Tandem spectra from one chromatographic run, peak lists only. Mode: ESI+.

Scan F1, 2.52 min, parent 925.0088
peaks = [(922.0117, 999), (923.0136, 292), (545.9583, 65), (677.9789, 52), (247.9205, 46), (921.8549, 43), (565.9768, 42), (789.9714, 34), (453.9615, 28), (922.8777, 22)]

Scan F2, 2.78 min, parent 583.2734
peaks = [(303.1306, 999), (304.1346, 176), (583.2779, 119), (303.0871, 108), (281.1517, 79), (301.1560, 53), (581.3095, 52), (440.6645, 51), (301.2068, 49), (305.1410, 49), (376.1278, 49), (152.0766, 48), (267.1421, 47), (316.1076, 47), (278.1241, 46), (286.1284, 46), (337.1350, 46), (394.1284, 46)]

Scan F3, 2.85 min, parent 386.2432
peaks = [(386.2421, 999), (205.1295, 459), (105.0712, 237), (384.2335, 140), (136.9722, 108), (341.1981, 87), (134.0981, 85), (207.1463, 75), (295.1698, 75), (183.1184, 73), (108.0452, 71), (162.0518, 70), (162.0739, 70), (219.1528, 68), (156.0887, 66), (245.0993, 63), (367.2170, 63), (178.1391, 61)]

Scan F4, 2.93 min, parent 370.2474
peaks = [(370.2490, 999), (105.0706, 195), (134.0588, 182), (208.1436, 156), (283.1411, 141), (299.1934, 141), (327.2481, 106), (242.1309, 104), (108.0802, 103), (352.2422, 101), (144.0755, 97), (231.1488, 95), (255.1511, 95), (212.1472, 94), (204.1019, 90), (222.1445, 90), (256.1314, 88), (238.1197, 87)]

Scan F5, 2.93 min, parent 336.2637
peaks = [(336.2611, 999), (208.1411, 267), (222.1496, 167), (249.1601, 129), (293.2611, 117), (105.0712, 112), (265.2122, 112), (121.0649, 106), (223.1534, 98), (206.1487, 92), (266.1747, 91), (166.1232, 89), (120.0822, 82), (231.1091, 77), (275.7014, 75), (103.0559, 73), (126.0608, 73), (209.1474, 73)]

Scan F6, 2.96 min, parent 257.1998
peaks = [(257.1999, 999), (105.0700, 552), (187.1238, 230), (106.0722, 177), (153.1391, 129), (188.1275, 72), (134.9386, 60), (193.0823, 58), (169.0759, 55), (187.1504, 55), (218.7871, 55), (207.1844, 54), (215.0650, 54), (223.1029, 54), (133.0996, 52), (104.0592, 46), (144.0818, 43), (255.2064, 43)]

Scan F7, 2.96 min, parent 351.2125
peaks = [(351.2098, 999), (349.1957, 247), (105.0686, 117), (285.1246, 113), (335.2462, 113), (230.1629, 88), (312.9676, 79), (335.2157, 75), (227.1246, 73), (343.4008, 73), (260.1339, 71), (119.0900, 69), (210.0914, 69), (123.0406, 67), (245.1248, 65), (207.1225, 61), (287.1517, 61), (349.1052, 59)]

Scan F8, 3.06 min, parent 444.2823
peaks = [(444.2821, 999), (219.1851, 751), (105.0714, 161), (220.1867, 133), (442.2924, 98), (255.1040, 96), (140.1160, 88), (290.1507, 86), (149.1039, 81), (271.1755, 79), (270.1927, 77), (329.1803, 77), (193.0945, 73), (399.1904, 73), (119.0861, 71), (204.1645, 71), (282.1502, 71), (392.1592, 71)]

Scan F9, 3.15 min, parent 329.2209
peaks = [(329.2213, 999), (197.1270, 490), (105.0704, 421), (231.1087, 283), (179.1182, 140), (131.0849, 128), (213.1000, 128), (255.1477, 128), (327.2395, 119), (236.1997, 108), (312.2141, 106), (232.1149, 103), (304.2115, 90), (281.0809, 85), (268.2269, 83), (296.2203, 83), (148.1047, 81), (222.0630, 81)]

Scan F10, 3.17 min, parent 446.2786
peaks = [(446.2787, 999), (342.2149, 408), (327.1668, 245), (359.1717, 211), (105.0686, 162), (343.2158, 160), (178.0500, 154), (328.1664, 111), (376.2023, 109), (253.1707, 102), (266.2061, 98), (360.1801, 98), (254.1178, 94), (172.0832, 87), (253.0915, 81), (272.1413, 81), (177.1408, 79), (240.1329, 79)]

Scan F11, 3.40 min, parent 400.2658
peaks = [(400.2654, 999), (232.1523, 144), (125.0969, 142), (324.7233, 126), (365.1594, 126), (347.1506, 124), (391.2561, 118), (320.1960, 112), (322.1625, 110), (354.2100, 108), (296.2052, 102), (245.1064, 95), (105.0726, 93), (382.2516, 93), (382.7543, 89), (131.0819, 85), (174.0943, 85), (205.0962, 79)]

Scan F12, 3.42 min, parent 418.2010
peaks = [(331.0961, 999), (314.0933, 569), (313.0854, 250), (332.0994, 242), (418.2000, 123), (315.0957, 102), (285.0915, 98), (275.1053, 72), (303.1015, 67), (303.0653, 36), (333.1033, 35), (263.0716, 31), (286.0936, 30), (287.1055, 29), (235.0732, 25), (257.0961, 22)]

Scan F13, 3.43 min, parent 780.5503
peaks = [(400.2652, 999), (400.7678, 620), (780.5489, 458), (391.2628, 377), (382.2541, 281), (401.2634, 220), (391.7617, 212), (335.1980, 208), (382.7563, 165), (351.2549, 146), (635.4969, 121), (373.2512, 116), (326.1999, 107), (685.4350, 99), (641.4042, 96), (272.1453, 79), (736.8873, 73), (335.7024, 71)]

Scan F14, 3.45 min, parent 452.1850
peaks = [(331.0961, 999), (314.0912, 336), (313.0829, 242), (105.0702, 186), (452.1842, 155), (241.1174, 145), (332.0957, 129), (122.0979, 91), (235.0735, 82), (288.0740, 77), (315.0952, 71), (285.0916, 68), (106.0755, 63), (331.0286, 62), (303.0985, 61), (450.2005, 49), (368.1740, 48), (275.1075, 47)]

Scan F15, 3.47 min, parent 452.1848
peaks = [(331.0957, 999), (314.0935, 450), (105.0696, 260), (313.0851, 252), (332.0992, 226), (315.0968, 128), (122.0971, 106), (452.1841, 97), (285.0879, 76), (286.0929, 70), (287.1074, 48), (303.1014, 47), (257.0959, 41), (275.1044, 41), (235.0751, 36), (241.1181, 36), (263.0673, 25), (276.1072, 25)]

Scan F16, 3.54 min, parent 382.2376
peaks = [(382.2380, 999), (318.2385, 227), (288.2267, 96), (148.0704, 85), (260.1944, 67), (319.2430, 43), (135.1191, 36), (318.1968, 35), (380.2477, 34), (268.2171, 32), (128.0474, 30), (316.2454, 30), (121.0601, 29), (164.0688, 29), (175.0900, 29), (249.0839, 29), (176.1017, 28), (224.2048, 28)]

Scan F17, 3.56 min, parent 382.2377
peaks = [(382.2377, 999), (318.2373, 277), (288.2285, 74), (319.2415, 66), (148.0717, 62), (260.1987, 56), (276.1938, 31), (367.2139, 30), (137.1061, 22), (261.1590, 21), (178.0809, 19), (206.1068, 18), (304.2259, 17), (149.0748, 15), (291.2152, 15), (289.2309, 15), (261.1998, 14), (292.1838, 13)]

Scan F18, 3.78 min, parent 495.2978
peaks = [(495.2968, 999), (303.1456, 442), (271.1200, 397), (285.1341, 247), (267.1245, 182), (253.1114, 167), (235.0954, 117), (493.3644, 101), (299.2000, 89), (272.1200, 82), (304.1475, 81), (259.1161, 80), (116.0721, 72), (480.3441, 68), (289.1335, 67), (304.1178, 67), (286.1370, 65), (268.1595, 53)]

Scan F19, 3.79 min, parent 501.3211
peaks = [(273.1424, 999), (274.1464, 277), (211.0972, 109), (290.1398, 91), (179.1503, 85), (301.1765, 85), (275.1088, 83), (161.1336, 80), (223.0851, 80), (105.0358, 78), (109.0991, 76), (361.7407, 76), (311.1805, 74), (345.1672, 74), (438.2513, 74), (235.1750, 72), (481.2973, 72), (480.3330, 70)]

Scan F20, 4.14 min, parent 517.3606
peaks = [(517.3605, 999), (420.3078, 407), (515.3420, 155), (421.3120, 144), (305.1831, 100), (287.1725, 97), (402.3002, 48), (290.1335, 47), (499.3512, 37), (168.1393, 34), (259.1748, 33), (306.1860, 33), (295.1727, 32), (193.0821, 28), (294.1660, 28), (473.3674, 27), (501.3214, 27), (237.1938, 26)]

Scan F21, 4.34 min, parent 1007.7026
peaks = [(515.3419, 999), (516.3496, 344), (517.3474, 127), (290.1349, 90), (531.3350, 87), (516.2805, 63), (534.3257, 61), (531.2928, 45)]

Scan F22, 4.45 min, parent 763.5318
peaks = [(763.5292, 999), (746.5262, 166), (745.5225, 136), (411.2285, 114), (753.3633, 101), (518.3126, 96), (461.1683, 90), (359.2187, 81), (105.0685, 77), (336.1584, 77), (668.8986, 77), (633.4016, 61)]

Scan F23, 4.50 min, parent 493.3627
peaks = [(493.3618, 999), (184.1325, 322), (299.1955, 195), (268.1544, 140), (317.0805, 134), (156.1370, 128), (226.2131, 128), (109.1038, 126), (125.0947, 108), (166.1196, 106), (116.0733, 96), (195.1785, 96), (378.2970, 94), (266.1308, 90), (491.3389, 87), (133.0646, 79), (154.0971, 77), (182.1213, 75)]

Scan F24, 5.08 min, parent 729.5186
peaks = [(354.2421, 999), (398.2637, 351), (399.2676, 183), (355.2486, 168), (290.2449, 104), (356.2344, 80), (238.2023, 72), (491.2069, 72), (570.3026, 72), (511.2332, 70), (400.2532, 56), (355.1845, 54)]

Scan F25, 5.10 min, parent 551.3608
peaks = [(551.3606, 999), (313.1677, 466), (281.1414, 444), (331.1782, 395), (299.1515, 271), (295.1577, 258), (263.1305, 179), (300.1582, 151), (332.1774, 137), (282.1460, 128), (314.1690, 114), (287.1432, 79), (264.1301, 71), (301.1649, 65), (317.1592, 59), (279.1894, 54), (283.1650, 48), (549.3553, 48)]

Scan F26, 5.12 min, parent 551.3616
peaks = [(551.3611, 999), (313.1674, 461), (281.1409, 402), (331.1778, 385), (299.1524, 298), (295.1553, 278), (263.1310, 160), (314.1691, 90), (332.1815, 83), (282.1451, 52), (296.1615, 40), (317.1600, 40), (300.1557, 39), (264.1350, 30), (251.1347, 24), (333.1794, 23), (283.1573, 22), (301.1685, 17)]

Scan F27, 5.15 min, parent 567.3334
peaks = [(567.3336, 999), (297.1140, 729), (329.1388, 411), (535.3040, 379), (279.1029, 305), (233.0974, 176), (151.0234, 142), (178.9787, 128), (330.1450, 127), (315.1221, 124), (536.3151, 120), (331.1449, 104), (165.0338, 98), (277.0916, 98), (207.0778, 86), (333.1389, 86), (146.9742, 84), (193.0690, 84)]

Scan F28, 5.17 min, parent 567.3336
peaks = [(567.3344, 999), (297.1142, 775), (329.1383, 469), (279.1041, 389), (535.3068, 290), (151.0201, 124), (229.0650, 122), (231.0809, 104), (536.3172, 104), (279.1919, 91), (233.0969, 84), (295.1095, 81), (240.0342, 80), (298.1157, 79), (309.0727, 68), (360.1570, 67), (565.3385, 67), (178.9771, 66)]

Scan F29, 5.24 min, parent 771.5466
peaks = [(515.3439, 999), (516.3474, 383), (398.2662, 315), (517.3484, 112), (399.2667, 66), (515.2637, 40), (400.2733, 40), (418.2899, 29), (520.3245, 25)]

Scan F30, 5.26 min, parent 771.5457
peaks = [(515.3450, 999), (516.3478, 366), (398.2647, 259), (517.3564, 90), (418.2909, 60), (399.2671, 47), (515.4564, 31), (520.3155, 29), (517.2958, 24), (419.3005, 23)]

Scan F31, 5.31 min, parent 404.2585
peaks = [(404.2609, 999), (340.2613, 161), (206.1212, 82), (284.1958, 70), (390.2356, 54)]

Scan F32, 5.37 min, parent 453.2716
peaks = [(453.2716, 999), (198.0509, 205), (123.1201, 56), (144.0585, 54), (145.0866, 53), (199.0804, 53), (105.0746, 51), (229.1128, 51), (295.1604, 40), (199.0590, 37)]

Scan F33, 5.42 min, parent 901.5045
peaks = [(901.5004, 999), (649.2974, 118), (301.1721, 85), (803.6766, 79), (515.3506, 77), (405.2641, 61), (545.2422, 55), (517.2850, 51)]

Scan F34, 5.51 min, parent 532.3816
peaks = [(279.1914, 999), (532.3815, 193), (280.1967, 162), (515.3549, 108), (278.1353, 95), (403.2321, 66), (189.1672, 60), (186.0576, 51), (277.2140, 50), (181.0800, 37), (302.2039, 37), (490.3135, 37), (209.1127, 35), (516.3535, 35), (517.3597, 35)]

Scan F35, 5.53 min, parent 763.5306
peaks = [(763.5328, 999), (411.2323, 96), (503.3192, 78), (761.5117, 72), (502.3101, 69), (745.5140, 57), (504.3233, 45), (412.2374, 38), (759.4736, 34), (438.3050, 33), (367.2088, 32), (388.2136, 32), (666.5156, 32), (746.5497, 32), (505.2940, 29), (438.2781, 27), (727.4910, 26), (349.2016, 25)]

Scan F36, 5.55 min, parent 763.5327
peaks = [(763.5325, 999), (761.5189, 324), (392.2765, 143), (380.2535, 113), (411.2354, 111), (404.2650, 96), (745.5351, 83), (716.2477, 77), (503.3216, 71), (519.2741, 71), (177.1011, 70), (504.3184, 70), (224.1679, 68), (618.3306, 68), (626.3888, 68), (134.1187, 66), (105.0730, 62), (651.4155, 56)]

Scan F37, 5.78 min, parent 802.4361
peaks = [(802.4369, 999), (449.2347, 43), (680.3235, 42), (288.1572, 37), (664.3260, 35), (699.4102, 35), (700.4163, 34), (392.1812, 33), (524.2353, 33), (745.4078, 31), (297.1897, 30), (646.3215, 30), (786.3928, 30), (502.3242, 29), (555.2706, 28), (781.4596, 27), (376.1798, 24), (211.1446, 23)]

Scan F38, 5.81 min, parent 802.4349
peaks = [(802.4353, 999), (376.1825, 119), (700.4036, 61), (288.1541, 57), (699.4088, 54), (745.4079, 52), (782.4417, 46), (478.1847, 45), (664.3328, 45), (347.1974, 44), (524.2324, 40), (680.3332, 40), (359.1897, 37), (781.4449, 36), (555.2814, 35), (196.2023, 34), (104.0787, 33), (362.1709, 33)]

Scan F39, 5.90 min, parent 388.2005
peaks = [(388.2003, 999), (149.0148, 36), (148.0755, 35), (110.1081, 33), (296.2310, 30), (275.1096, 22)]

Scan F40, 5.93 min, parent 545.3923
peaks = [(545.3914, 999), (420.3044, 66), (528.3809, 56), (517.3657, 52), (418.6806, 46), (333.2185, 43), (519.3924, 41), (381.6656, 38), (284.2058, 35), (318.1650, 35), (331.1765, 33), (543.3790, 31)]

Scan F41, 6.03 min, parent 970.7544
peaks = [(499.3495, 999), (477.3671, 350), (478.3703, 129), (265.1898, 122), (283.1998, 96), (500.3519, 88), (237.1947, 55), (284.2034, 41), (479.3723, 32), (266.1926, 27), (490.2323, 26), (501.3586, 22)]

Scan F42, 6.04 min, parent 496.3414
peaks = [(402.2965, 999), (496.3426, 309), (403.3008, 168), (305.1814, 130), (384.2871, 127), (283.2016, 90), (168.1387, 59), (471.3395, 54), (287.1702, 52), (177.1619, 45), (208.1297, 40), (237.1957, 35), (489.3369, 35), (400.2781, 32), (138.0507, 30), (477.3669, 28), (169.1408, 26), (306.1832, 22)]

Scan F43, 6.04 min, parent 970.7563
peaks = [(499.3501, 999), (477.3682, 464), (478.3707, 136), (265.1898, 124), (283.2015, 117), (500.3543, 68), (237.1950, 38), (284.2051, 27), (266.1924, 25), (479.3721, 21)]

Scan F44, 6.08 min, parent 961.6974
peaks = [(499.3495, 999), (485.3347, 290), (500.3524, 239), (486.3351, 143), (490.2335, 60), (265.1882, 52), (501.3474, 48), (283.1981, 47), (477.3670, 38), (499.2705, 35), (189.0907, 34), (490.3481, 34), (497.3451, 33), (515.3173, 32), (478.3727, 25), (284.1966, 22)]

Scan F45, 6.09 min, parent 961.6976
peaks = [(499.3496, 999), (485.3335, 363), (500.3519, 362), (501.3613, 120), (486.3339, 114), (477.3652, 96), (490.2267, 53), (496.8448, 51), (478.3709, 50), (284.2055, 48), (135.0566, 47), (283.1994, 38), (468.2774, 35), (488.2803, 30), (265.1899, 29), (487.3422, 29), (496.3397, 28), (515.3104, 26)]

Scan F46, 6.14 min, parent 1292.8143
peaks = [(816.4525, 999), (817.4555, 487), (499.3505, 246), (818.4573, 103), (500.3477, 96), (499.2949, 23), (819.4621, 23), (796.4865, 21), (816.6422, 20)]

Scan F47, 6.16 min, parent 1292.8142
peaks = [(816.4510, 999), (817.4552, 557), (499.3504, 218), (818.4550, 163), (500.3521, 89), (819.4589, 31), (795.4818, 27), (794.4685, 23)]

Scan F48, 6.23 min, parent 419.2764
peaks = [(419.2765, 999), (416.7121, 251), (417.2108, 214), (417.7217, 117), (293.1332, 100), (340.1541, 58), (286.1419, 51), (172.0703, 43), (253.0819, 43), (366.1967, 43), (322.0626, 41), (322.2163, 41), (312.3165, 40), (333.1685, 40), (365.6897, 40), (371.7019, 40), (205.0581, 39), (271.1009, 38)]

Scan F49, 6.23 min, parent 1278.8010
peaks = [(816.4521, 999), (817.4545, 566), (485.3352, 296), (486.3357, 138), (818.4560, 136), (794.4741, 45), (134.0950, 36), (795.4638, 34), (819.4642, 34), (487.3411, 30), (472.2807, 27), (499.3528, 25)]

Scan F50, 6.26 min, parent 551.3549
peaks = [(551.3544, 999), (425.2155, 106), (215.0943, 77), (287.1489, 76), (207.0486, 66), (465.2475, 63), (416.7121, 62), (169.1388, 59), (315.6686, 57), (249.1594, 54), (427.6808, 54), (199.0989, 51), (313.1679, 37)]

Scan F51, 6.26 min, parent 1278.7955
peaks = [(816.4497, 999), (817.4526, 444), (485.3373, 416), (818.4601, 147), (486.3381, 89), (487.3394, 50), (795.4686, 43), (409.2521, 41), (794.4636, 41), (817.3585, 34), (499.3492, 31), (816.0223, 22)]

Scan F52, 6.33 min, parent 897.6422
peaks = [(499.3498, 999), (500.3525, 341), (421.2802, 108), (501.3565, 38), (422.2924, 26), (502.3587, 22)]

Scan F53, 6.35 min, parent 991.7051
peaks = [(499.3488, 999), (500.3528, 477), (515.3383, 246), (516.3513, 122), (501.3593, 83), (499.2355, 64), (609.1541, 61), (478.3404, 60), (499.4435, 58), (811.8265, 58), (207.1345, 55), (502.3623, 50)]

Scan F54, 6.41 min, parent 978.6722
peaks = [(499.3500, 999), (502.3128, 931), (500.3506, 354), (503.3176, 219), (480.3303, 84), (501.3438, 41), (286.1575, 35), (500.2752, 32), (485.3239, 30), (499.8343, 29), (498.3379, 28), (268.1492, 26), (497.3338, 25), (838.7488, 23), (499.0538, 22), (249.7475, 22), (402.4838, 21)]

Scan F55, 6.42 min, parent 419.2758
peaks = [(419.2759, 999), (390.2173, 150), (293.1390, 96), (131.0512, 84), (184.0517, 74), (391.2279, 58), (185.0786, 49), (417.2289, 49), (109.0991, 47), (176.1422, 42)]

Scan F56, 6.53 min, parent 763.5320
peaks = [(763.5317, 999), (651.4137, 66), (652.4161, 48), (553.3390, 36), (153.0605, 32), (735.6771, 32), (148.1097, 30), (761.0212, 26), (761.4368, 26), (746.5102, 23)]

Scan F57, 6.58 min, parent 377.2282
peaks = [(377.2286, 999), (375.2498, 150), (313.1696, 86), (308.1456, 77), (305.2300, 75), (175.1519, 64), (315.1599, 54)]

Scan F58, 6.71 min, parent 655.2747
peaks = [(294.2779, 999), (326.3031, 712), (327.3091, 501), (295.2812, 444), (296.2833, 153), (328.3111, 109), (184.1697, 72), (170.1543, 67), (655.2719, 60), (196.1640, 51), (189.1615, 48), (578.2514, 43), (109.1002, 38), (207.1746, 38), (577.2452, 35), (171.1542, 33), (239.1954, 33), (271.1928, 31)]

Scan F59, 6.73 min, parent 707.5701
peaks = [(382.2704, 999), (348.2867, 380), (383.2731, 219), (349.2902, 98), (384.2769, 23)]

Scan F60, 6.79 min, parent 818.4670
peaks = [(818.4641, 999), (462.2374, 141), (761.4435, 124), (460.2208, 104), (694.3412, 100), (797.4766, 98), (390.1985, 92), (715.4297, 86), (464.2483, 82), (184.0559, 77), (539.2854, 73), (565.2891, 69), (540.2881, 53), (222.1835, 49), (382.2688, 49), (678.3386, 49)]

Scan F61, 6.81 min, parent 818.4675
peaks = [(818.4667, 999), (390.1996, 73), (715.4394, 60), (694.3375, 49), (290.1741, 33), (761.4437, 30), (592.4581, 29), (409.2123, 28), (716.4368, 27), (695.3386, 27), (678.3450, 19), (797.4930, 18), (391.2023, 17), (679.3502, 17), (408.2086, 16), (744.4431, 16), (462.2283, 15), (383.2655, 15)]

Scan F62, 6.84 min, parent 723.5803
peaks = [(303.1823, 999), (321.1937, 546), (285.1723, 428), (495.3734, 346), (513.3823, 329), (382.2701, 310), (267.1611, 200), (514.3876, 190), (339.1998, 183), (304.1903, 173), (328.2602, 152), (531.3888, 137), (105.0725, 126), (496.3770, 110), (329.2649, 107), (322.1986, 97), (480.3821, 97), (532.3939, 97)]

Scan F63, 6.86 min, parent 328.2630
peaks = [(294.2782, 999), (295.2812, 338), (328.2621, 111), (105.0691, 86), (326.3038, 55), (184.1683, 51), (296.2864, 50), (133.0990, 38), (170.1531, 33), (109.1013, 31), (189.1625, 27), (198.1848, 23), (122.0960, 22), (207.1721, 22), (182.1522, 21), (119.0837, 21)]

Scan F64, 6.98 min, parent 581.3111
peaks = [(581.3114, 999), (421.2363, 233), (553.2802, 223), (494.2632, 146), (479.2471, 74), (554.2774, 72), (422.2389, 66), (555.2852, 66), (495.2649, 65), (436.2583, 48), (465.2288, 48), (508.2867, 43), (579.3585, 40), (390.2210, 39), (553.2224, 39), (435.2445, 38), (491.3513, 37), (393.2126, 36)]

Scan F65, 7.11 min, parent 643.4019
peaks = [(341.1771, 999), (359.1866, 191), (342.1800, 123), (338.2432, 91), (339.2475, 58), (360.1849, 55), (641.4177, 53), (363.1690, 49), (386.2305, 49), (287.1866, 40), (156.0012, 38), (272.1481, 37), (343.1805, 36), (612.2738, 36), (325.1995, 35), (340.2452, 34), (361.2149, 34), (344.2171, 33)]

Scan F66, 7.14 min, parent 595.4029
peaks = [(335.1882, 999), (317.1771, 791), (318.1793, 222), (336.1916, 196), (301.2012, 79), (337.1915, 55), (320.2068, 44), (317.1147, 39), (353.1993, 39), (319.1817, 30), (593.2865, 29), (358.2055, 29), (593.3464, 28), (431.1796, 28), (115.0243, 27), (137.8479, 25), (312.6819, 24), (321.1699, 24)]

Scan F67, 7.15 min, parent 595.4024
peaks = [(335.1891, 999), (317.1781, 810), (318.1798, 152), (336.1921, 106), (302.2006, 66), (319.2138, 51), (291.1249, 40), (301.1967, 40), (320.2176, 40), (353.1951, 35), (335.0946, 33), (319.1833, 31), (549.4042, 30), (317.2836, 29), (595.3942, 29), (442.1825, 27), (121.0648, 26), (359.2230, 26)]

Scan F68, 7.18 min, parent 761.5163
peaks = [(391.2917, 999), (761.5146, 547), (759.5001, 286), (392.2947, 254), (396.2852, 144), (393.2973, 138), (601.3820, 108), (395.2594, 91), (391.3419, 83), (602.3915, 77), (289.1587, 75), (605.4407, 69), (115.0757, 62), (391.2067, 59), (416.2469, 54), (336.2140, 52), (106.0259, 48), (758.8770, 48)]

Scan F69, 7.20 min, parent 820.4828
peaks = [(820.4819, 999), (694.3433, 93), (390.1992, 55), (763.4576, 47), (718.4637, 39), (391.2024, 37), (454.2906, 35), (317.1763, 32), (695.3461, 30), (717.4490, 30), (292.1899, 28), (437.2177, 27), (383.1333, 26), (412.7035, 25), (503.3335, 24), (435.3251, 24), (538.2727, 23), (649.3913, 23)]

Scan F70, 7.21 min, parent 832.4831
peaks = [(832.4797, 999), (404.2166, 175), (422.2328, 86), (115.1291, 67), (202.1718, 67), (382.2723, 64), (671.4242, 64), (355.2213, 61), (376.2726, 61), (184.0711, 58), (422.1960, 58), (290.1133, 56), (829.5004, 56), (404.2608, 53), (290.1699, 48), (775.4594, 48), (811.4990, 46), (396.3012, 45)]

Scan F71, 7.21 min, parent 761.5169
peaks = [(761.5147, 999), (391.2919, 218), (759.5040, 218), (336.2135, 159), (392.2963, 132), (396.2879, 112), (287.1192, 85), (601.3760, 79), (759.0363, 78), (553.3512, 70), (352.2810, 68), (420.2750, 68), (602.3836, 68), (337.2776, 66), (743.4933, 64), (391.2505, 61), (757.3725, 61), (448.2872, 49)]

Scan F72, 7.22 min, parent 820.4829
peaks = [(820.4838, 999), (390.1977, 49), (717.4564, 37), (695.3498, 29), (694.3383, 26), (391.1964, 24), (718.4590, 20), (335.1887, 18), (292.1850, 17), (763.4667, 16), (696.3536, 13), (202.0783, 12), (570.3229, 10), (659.3964, 10), (720.3919, 10), (719.4675, 10), (650.3861, 9), (679.3458, 9)]

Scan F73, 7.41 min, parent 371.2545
peaks = [(369.2970, 999), (371.2557, 297), (144.0789, 97), (369.2495, 95), (350.0008, 73), (329.1979, 69), (341.2877, 63), (121.0681, 59), (267.2326, 49)]

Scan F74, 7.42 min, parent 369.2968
peaks = [(369.2964, 999), (144.0798, 80), (267.2318, 63), (195.1132, 61), (340.2819, 48), (148.0247, 38), (129.0702, 37), (283.1547, 37), (367.2296, 36), (307.1973, 32), (161.1017, 28), (352.2718, 26)]

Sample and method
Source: Alcyonacea (coral)
Mass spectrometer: maXis 4G
Preparation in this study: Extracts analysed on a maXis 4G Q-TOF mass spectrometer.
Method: maXis 4G, LC-MS/MS
Material: coral extract
Title: SIO coral
Accession: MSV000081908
